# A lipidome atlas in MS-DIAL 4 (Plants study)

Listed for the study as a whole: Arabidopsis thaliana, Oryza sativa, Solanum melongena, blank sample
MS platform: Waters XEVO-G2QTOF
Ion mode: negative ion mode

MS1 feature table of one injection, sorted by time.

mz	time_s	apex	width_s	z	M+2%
101.934	159	6.9e2	20	-	-
903.469	159	3.0e2	5	-	-
124.052	159	2.9e2	8	-	-
855.500	159	2.7e2	2	-	-
849.507	159	4.8e2	4	-	-
884.513	159	2.6e2	3	-	-
967.572	159	4.7e2	3	-	-
998.586	159	3.2e2	2	-	-
145.924	160	3.1e2	1	-	-
200.859	160	5.8e2	3	-	-
123.054	160	3.5e2	1	-	-
671.468	160	3.5e2	2	-	-
116.928	160	3.1e2	4	-	-
177.902	160	2.7e2	3	-	-
672.482	160	2.7e2	2	-	-
872.491	160	2.8e2	6	1	-
841.501	160	4.7e2	2	-	-
693.459	160	4.0e2	2	-	-
871.499	160	3.5e2	3	-	-
115.921	161	3.2e2	3	-	-
695.474	161	3.1e2	3	-	-
199.806	161	2.9e2	2	-	-
221.844	161	5.8e2	4	-	-
855.482	161	5.1e2	3	-	-
195.808	161	3.2e2	5	-	-
408.162	161	5.4e2	4	-	-
106.040	161	3.8e2	3	-	-
425.161	161	2.7e2	2	-	-
919.517	161	2.7e2	2	-	-
150.068	161	2.5e2	4	-	-
858.557	161	2.4e2	2	-	-
379.159	161	5.7e2	2	-	-
159.977	161	5.6e2	5	-	-
398.134	161	4.1e2	2	-	-
320.718	161	2.8e2	3	-	-
259.817	162	4.5e2	7	-	-
144.882	162	3.6e2	5	-	-
136.052	163	3.5e2	5	-	-
1248.827	163	3.4e2	1	-	-
134.037	163	3.1e2	5	-	-
